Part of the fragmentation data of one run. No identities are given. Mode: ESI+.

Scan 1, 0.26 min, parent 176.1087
BEGIN PEAKS
70.073	100
113.078	59
159.084	15
114.062	11
98.067	7
116.077	6
END PEAKS

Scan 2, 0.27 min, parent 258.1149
BEGIN PEAKS
125.006	100
184.079	86
104.114	83
86.104	31
98.991	21
195.117	7
213.128	7
84.088	7
185.080	6
71.081	6
142.053	6
137.051	5
166.069	5
143.022	5
258.117	5
105.116	4
END PEAKS

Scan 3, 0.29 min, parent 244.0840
BEGIN PEAKS
163.000	100
218.989	91
190.994	78
220.985	39
164.998	36
192.994	34
112.057	34
191.994	32
144.989	28
219.990	28
164.000	27
172.984	25
191.094	25
244.082	24
173.082	22
155.070	21
190.110	20
153.015	20
172.099	19
146.988	16
145.988	15
154.974	15
END PEAKS

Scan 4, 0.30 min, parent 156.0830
BEGIN PEAKS
110.079	100
83.068	37
82.060	25
93.053	21
95.068	20
105.010	12
128.026	12
81.053	11
86.998	7
131.027	6
111.080	6
111.061	5
84.969	5
68.990	5
84.020	4
END PEAKS

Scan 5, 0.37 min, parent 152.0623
BEGIN PEAKS
135.036	100
87.000	72
105.010	67
110.041	61
152.062	43
128.025	32
123.020	31
68.991	21
128.052	19
146.035	15
100.031	14
118.040	10
82.021	10
110.015	10
96.995	10
88.000	8
134.052	8
88.998	8
106.009	8
107.007	8
107.042	8
129.026	7
END PEAKS

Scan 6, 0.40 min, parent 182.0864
BEGIN PEAKS
91.061	100
136.082	85
119.055	66
123.050	54
95.056	52
107.056	22
105.051	14
149.034	12
131.025	10
147.050	9
118.072	7
92.064	7
109.072	6
77.046	5
103.061	4
END PEAKS

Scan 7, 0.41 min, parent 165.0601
BEGIN PEAKS
84.967	100
95.056	50
119.026	18
102.977	18
123.050	17
120.987	13
91.061	11
105.050	11
149.052	11
119.056	10
138.997	8
137.034	8
101.014	8
124.058	5
153.045	5
157.007	5
77.046	4
103.060	4
136.982	4
135.036	4
END PEAKS

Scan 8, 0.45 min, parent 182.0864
BEGIN PEAKS
91.061	100
136.082	67
119.055	54
123.051	44
95.056	44
107.056	21
105.051	14
131.026	7
118.071	6
149.035	6
147.050	6
92.064	5
120.059	5
137.085	4
109.072	4
END PEAKS

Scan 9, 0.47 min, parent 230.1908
BEGIN PEAKS
100.083	100
187.015	23
205.024	16
84.089	12
230.191	12
117.011	12
116.077	11
196.066	11
131.024	10
142.094	10
171.154	10
143.024	10
114.098	9
159.018	9
161.036	9
158.022	9
207.026	9
125.076	9
177.032	8
70.073	8
228.147	8
157.040	7
END PEAKS

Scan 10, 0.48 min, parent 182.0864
BEGIN PEAKS
91.061	100
136.082	75
119.055	67
123.050	54
95.056	45
107.055	20
105.051	12
147.050	9
118.071	8
92.064	6
149.035	5
131.025	5
137.086	4
109.071	4
END PEAKS

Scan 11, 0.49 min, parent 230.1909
BEGIN PEAKS
100.083	100
205.023	18
114.098	15
196.064	13
230.192	13
116.078	11
187.013	11
186.083	9
117.008	9
207.020	9
86.102	8
131.023	8
84.087	8
105.009	8
123.019	7
149.035	7
142.092	7
177.028	7
84.052	7
161.033	6
159.019	6
87.001	6
END PEAKS

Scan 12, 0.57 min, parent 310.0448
BEGIN PEAKS
238.007	100
219.996	62
256.018	56
201.987	14
162.060	11
239.009	11
136.082	9
257.020	7
250.025	7
264.039	6
221.003	5
222.027	5
116.992	5
110.077	5
258.951	5
132.107	5
84.089	5
177.016	5
192.000	5
202.058	5
225.037	4
196.051	4
END PEAKS

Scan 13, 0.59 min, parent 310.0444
BEGIN PEAKS
238.007	100
219.996	55
256.017	51
162.061	10
201.988	8
239.010	8
222.030	6
250.022	6
264.041	6
136.082	6
98.982	5
220.998	5
238.058	5
257.022	4
132.109	4
END PEAKS

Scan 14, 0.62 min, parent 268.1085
BEGIN PEAKS
152.062	100
136.068	43
135.036	12
137.052	11
153.049	10
110.042	4
END PEAKS

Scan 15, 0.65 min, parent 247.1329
BEGIN PEAKS
84.052	100
184.102	55
72.089	36
84.088	26
156.107	20
162.061	19
116.076	19
147.020	18
130.055	17
161.037	17
143.026	13
102.061	13
86.101	13
119.025	13
129.008	13
130.092	12
230.105	11
70.075	11
127.093	11
149.019	10
134.068	9
100.083	9
END PEAKS

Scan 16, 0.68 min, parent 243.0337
BEGIN PEAKS
162.061	100
208.034	30
134.066	29
226.044	19
190.022	13
172.012	11
116.057	10
144.051	10
163.063	10
236.027	9
238.006	8
116.077	6
84.052	6
207.023	6
200.007	6
185.047	6
199.044	5
218.018	5
133.059	5
194.053	4
188.040	4
END PEAKS

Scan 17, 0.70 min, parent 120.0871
BEGIN PEAKS
103.061	100
105.051	66
95.056	44
91.061	42
77.046	34
120.087	15
118.071	12
104.065	9
92.065	7
102.052	5
106.053	5
END PEAKS

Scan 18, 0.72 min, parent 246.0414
BEGIN PEAKS
84.052	100
162.060	93
163.064	52
84.088	43
116.077	36
184.102	35
120.088	34
72.089	32
134.065	24
226.044	20
208.031	17
156.106	16
130.059	16
112.056	15
112.117	14
209.038	14
159.064	12
70.073	12
86.104	11
135.069	11
102.061	11
112.084	11
END PEAKS

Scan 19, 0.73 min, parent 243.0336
BEGIN PEAKS
162.061	100
208.034	24
134.066	20
226.045	20
190.023	14
236.027	13
116.056	8
163.064	8
238.006	7
218.017	6
200.005	6
172.012	6
144.053	5
199.043	5
185.048	5
219.997	4
END PEAKS

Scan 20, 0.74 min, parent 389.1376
BEGIN PEAKS
120.087	100
166.091	63
121.090	11
162.060	8
167.095	6
131.055	5
149.065	4
END PEAKS

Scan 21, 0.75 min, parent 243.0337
BEGIN PEAKS
162.060	100
134.065	30
208.033	29
226.043	23
190.022	15
116.056	13
236.028	12
144.051	10
238.008	8
172.012	8
163.064	6
185.047	5
218.018	5
200.008	5
188.039	5
133.058	4
207.023	4
219.996	4
END PEAKS

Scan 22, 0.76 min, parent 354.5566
BEGIN PEAKS
162.060	100
208.049	56
132.108	26
199.044	25
238.007	25
86.104	24
256.016	18
254.038	13
134.067	10
219.997	8
236.026	7
163.064	7
120.087	6
185.047	6
226.044	6
230.043	6
280.016	6
218.018	4
144.051	4
190.040	4
END PEAKS

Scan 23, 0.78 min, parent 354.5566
BEGIN PEAKS
162.061	100
208.049	58
199.045	31
238.007	30
132.108	22
86.103	17
254.038	15
256.016	14
163.063	12
226.042	10
236.026	9
219.996	9
185.047	9
190.022	7
218.017	7
134.066	6
230.046	6
190.043	6
280.017	6
243.033	6
194.051	5
END PEAKS

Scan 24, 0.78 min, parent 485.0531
BEGIN PEAKS
383.021	100
401.030	64
280.017	62
238.006	58
219.997	34
256.018	33
384.025	24
298.029	16
262.009	13
402.035	13
246.040	13
365.011	12
259.012	11
443.039	10
425.032	10
162.061	9
175.125	8
355.029	8
244.083	7
120.087	7
381.039	7
239.006	7
END PEAKS

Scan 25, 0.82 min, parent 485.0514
BEGIN PEAKS
383.022	100
238.007	74
401.033	70
256.017	41
246.042	36
219.995	26
280.017	25
402.035	24
365.011	21
298.024	21
162.061	20
384.025	18
120.087	18
262.007	15
166.092	14
244.083	12
381.037	12
116.993	11
137.049	10
337.017	10
156.081	10
222.047	7
END PEAKS

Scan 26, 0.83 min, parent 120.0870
BEGIN PEAKS
103.061	100
105.051	81
91.062	44
95.056	30
77.046	25
120.087	15
104.063	13
118.072	8
106.053	7
102.052	6
92.063	4
END PEAKS

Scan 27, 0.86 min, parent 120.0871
BEGIN PEAKS
103.061	100
105.051	83
91.061	60
95.056	37
77.047	32
120.087	20
118.072	10
102.053	10
104.063	8
106.055	5
93.077	5
END PEAKS

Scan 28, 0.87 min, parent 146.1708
BEGIN PEAKS
107.055	100
105.051	17
77.046	14
84.088	12
72.089	11
108.059	8
95.056	8
112.121	6
142.991	6
END PEAKS

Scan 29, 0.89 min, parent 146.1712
BEGIN PEAKS
107.056	100
84.088	14
105.051	11
95.055	7
112.116	6
72.089	6
77.047	4
END PEAKS

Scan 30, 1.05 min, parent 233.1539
BEGIN PEAKS
74.068	100
86.104	71
146.066	44
216.946	39
132.108	38
198.936	30
116.076	22
187.149	19
84.089	16
203.943	14
140.007	13
169.140	12
110.079	11
222.008	11
140.989	10
128.055	10
158.932	10
179.047	9
133.069	9
226.045	9
84.051	9
162.060	9
END PEAKS

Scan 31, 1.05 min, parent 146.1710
BEGIN PEAKS
107.056	100
128.056	25
105.051	17
84.088	13
95.056	11
91.061	8
77.046	7
117.064	7
129.051	5
72.088	5
112.118	5
END PEAKS

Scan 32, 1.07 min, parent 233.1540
BEGIN PEAKS
86.103	100
74.068	76
216.944	40
132.108	38
198.936	28
146.065	20
142.129	17
70.073	14
226.044	14
84.966	14
169.938	13
168.929	12
190.022	12
186.939	12
110.076	12
176.945	12
187.150	11
208.032	11
204.951	11
98.983	10
116.079	10
162.056	10
END PEAKS

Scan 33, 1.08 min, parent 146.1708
BEGIN PEAKS
107.055	100
128.055	22
105.052	17
95.057	11
117.063	10
84.089	8
91.062	6
142.991	6
129.050	6
END PEAKS

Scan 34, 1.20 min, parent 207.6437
BEGIN PEAKS
146.066	100
128.056	48
174.990	23
148.045	17
118.071	10
156.979	9
162.062	9
103.061	8
184.975	7
147.068	6
91.061	6
138.968	5
144.049	4
129.053	4
END PEAKS

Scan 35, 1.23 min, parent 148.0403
BEGIN PEAKS
107.055	100
128.056	42
146.066	19
91.062	19
105.049	18
129.053	17
108.058	14
95.055	12
77.048	12
72.089	9
117.063	8
112.116	7
84.090	6
79.004	5
103.060	5
142.992	5
106.050	4
END PEAKS

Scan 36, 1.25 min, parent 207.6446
BEGIN PEAKS
146.066	100
128.056	60
174.991	33
148.046	20
147.068	11
184.973	11
162.061	10
118.072	9
156.980	9
144.048	6
138.970	6
91.061	5
117.063	5
84.967	4
120.960	4
END PEAKS

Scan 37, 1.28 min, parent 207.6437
BEGIN PEAKS
146.066	100
128.056	46
174.989	40
148.045	16
184.975	14
156.979	12
162.062	9
84.968	8
138.969	8
118.071	7
91.062	6
129.051	6
147.069	6
107.056	6
175.992	5
84.088	4
176.987	4
116.054	4
117.067	4
END PEAKS

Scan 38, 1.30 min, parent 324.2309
BEGIN PEAKS
236.133	100
137.065	61
237.136	16
307.209	12
112.119	8
110.076	8
179.079	7
263.912	7
138.069	6
324.229	5
72.089	5
253.163	5
84.089	5
178.093	4
175.121	4
243.045	4
END PEAKS

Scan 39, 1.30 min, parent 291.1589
BEGIN PEAKS
206.122	100
107.056	47
222.012	41
204.001	17
240.023	13
86.066	12
277.195	12
149.064	11
72.087	8
84.090	7
86.104	7
132.073	6
100.081	5
112.117	5
234.957	5
END PEAKS

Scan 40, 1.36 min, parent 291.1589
BEGIN PEAKS
206.122	100
107.055	54
222.012	14
86.068	14
277.194	12
149.066	11
240.023	10
204.003	8
100.083	6
234.958	6
207.124	5
132.072	5
72.088	5
130.092	4
END PEAKS

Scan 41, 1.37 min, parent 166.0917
BEGIN PEAKS
120.087	100
103.061	67
84.966	18
105.051	11
91.061	9
142.991	8
93.077	7
95.057	6
77.046	5
121.090	5
104.064	4
133.986	4
102.978	4
END PEAKS

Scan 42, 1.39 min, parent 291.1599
BEGIN PEAKS
206.122	100
107.056	38
72.089	12
277.196	11
86.068	11
149.065	8
132.070	7
222.010	7
240.024	6
204.002	6
234.961	5
84.087	5
END PEAKS

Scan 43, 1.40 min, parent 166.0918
BEGIN PEAKS
120.087	100
103.061	71
84.967	19
105.052	10
91.061	7
95.056	6
142.990	6
79.062	6
93.076	5
102.976	5
104.064	4
121.091	4
END PEAKS

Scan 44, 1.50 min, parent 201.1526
BEGIN PEAKS
176.985	100
174.989	59
118.071	41
146.064	37
158.976	34
194.995	26
143.079	22
156.980	21
140.966	19
184.973	19
144.087	18
142.072	17
115.059	16
175.124	15
70.073	14
86.103	14
132.086	14
125.007	11
130.070	9
117.066	7
175.989	7
151.061	7
END PEAKS

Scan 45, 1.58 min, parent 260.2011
BEGIN PEAKS
234.956	100
252.967	27
128.113	22
248.944	18
235.957	16
216.946	14
254.961	14
230.935	10
244.942	10
236.955	9
194.917	7
198.937	7
130.090	7
84.088	7
231.937	7
163.032	6
189.051	6
234.919	5
212.923	5
END PEAKS

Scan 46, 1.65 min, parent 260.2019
BEGIN PEAKS
234.956	100
252.965	35
236.953	18
248.945	15
198.935	13
216.940	13
230.933	12
235.954	9
84.088	9
212.921	7
257.974	6
200.045	5
86.104	5
128.113	5
133.983	5
120.090	4
END PEAKS

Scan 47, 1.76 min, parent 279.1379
BEGIN PEAKS
136.082	100
116.077	25
91.062	21
119.055	17
235.956	8
236.957	6
100.083	4
137.083	4
70.073	4
END PEAKS

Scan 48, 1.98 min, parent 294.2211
BEGIN PEAKS
206.123	100
107.055	33
207.126	14
147.050	13
277.193	11
72.089	7
204.107	5
294.221	5
149.065	5
112.120	5
END PEAKS

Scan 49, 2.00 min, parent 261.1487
BEGIN PEAKS
84.052	100
86.104	77
234.956	32
132.108	27
198.119	26
130.055	21
142.057	19
244.940	13
248.944	13
170.123	13
231.021	11
152.113	10
244.122	10
169.092	9
213.013	8
102.061	8
235.957	8
212.924	8
236.954	8
146.066	8
195.002	8
187.031	7
END PEAKS

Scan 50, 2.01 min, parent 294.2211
BEGIN PEAKS
206.122	100
107.055	41
207.125	12
147.049	11
204.105	9
277.194	9
149.065	8
72.090	7
294.222	5
70.071	5
120.086	5
END PEAKS

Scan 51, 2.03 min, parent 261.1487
BEGIN PEAKS
84.052	100
86.104	74
198.118	35
234.955	28
132.109	21
244.939	17
130.056	17
142.056	15
152.112	14
230.935	13
248.944	12
169.093	12
244.124	11
231.023	10
170.123	8
216.945	8
212.924	8
252.967	8
213.011	7
236.960	6
114.062	6
156.073	6
END PEAKS

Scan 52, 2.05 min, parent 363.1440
BEGIN PEAKS
304.095	100
278.117	44
260.108	21
305.098	9
337.207	9
232.115	9
338.917	8
86.043	8
279.126	7
150.059	7
310.919	7
144.086	6
261.105	5
320.902	4
END PEAKS

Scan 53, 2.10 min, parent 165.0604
BEGIN PEAKS
84.967	100
142.991	31
133.986	18
102.977	14
120.986	12
115.978	8
103.060	7
134.949	7
137.063	7
120.087	7
156.980	5
143.993	5
END PEAKS

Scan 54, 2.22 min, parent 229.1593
BEGIN PEAKS
116.077	100
86.104	79
70.074	61
84.089	13
69.079	10
87.109	8
110.079	8
174.989	7
200.950	7
117.079	7
149.065	6
118.948	6
186.972	5
END PEAKS

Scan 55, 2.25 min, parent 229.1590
BEGIN PEAKS
116.077	100
86.104	73
70.074	29
174.991	14
72.088	12
185.972	9
123.048	8
200.949	6
107.053	6
175.991	5
84.967	5
84.091	5
176.986	5
170.970	5
END PEAKS

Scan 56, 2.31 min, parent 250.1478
BEGIN PEAKS
137.065	100
234.957	72
216.946	15
144.088	13
110.078	11
168.086	9
198.933	9
158.102	9
138.068	9
130.070	8
179.076	8
235.960	7
175.127	7
169.093	6
214.088	6
129.074	6
205.138	6
172.080	5
174.991	5
120.085	5
118.068	5
203.941	4
END PEAKS

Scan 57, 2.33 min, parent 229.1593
BEGIN PEAKS
116.077	100
86.103	50
70.073	36
72.089	22
200.953	5
84.089	4
174.990	4
END PEAKS

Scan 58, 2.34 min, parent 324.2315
BEGIN PEAKS
137.065	100
236.132	86
179.076	25
307.203	17
324.229	15
130.094	12
305.010	12
250.149	12
84.088	11
129.106	10
136.082	9
138.070	9
161.112	8
286.078	7
294.917	7
261.156	7
237.137	7
107.056	6
165.063	6
108.087	6
END PEAKS

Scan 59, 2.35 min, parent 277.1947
BEGIN PEAKS
206.123	100
234.956	90
107.055	49
252.966	25
207.124	14
235.957	14
277.197	13
216.947	10
149.065	9
236.951	7
198.935	7
136.083	7
168.085	6
112.118	5
253.967	5
END PEAKS

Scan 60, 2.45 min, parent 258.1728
BEGIN PEAKS
234.955	100
183.118	61
86.104	59
175.123	50
84.051	40
170.064	32
182.134	31
138.096	29
158.099	25
116.077	21
70.073	20
216.944	20
252.967	19
200.144	19
155.124	15
110.076	14
198.934	14
107.055	13
156.084	13
72.089	13
236.952	12
84.088	11
END PEAKS

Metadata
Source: Mus musculus
Instrument: impact
Study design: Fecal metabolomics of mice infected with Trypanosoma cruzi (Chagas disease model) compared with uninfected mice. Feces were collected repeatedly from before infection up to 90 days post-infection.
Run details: health: healthy; extract: 50% methanol; treatment: uninfected control; material: feces; latitude and longitude as deposited: 32.84 N, 117.26 W; method: LC-MS C18 positive ESI, maXis Impact; infection phase: post; time: day 21 post-infection
Repository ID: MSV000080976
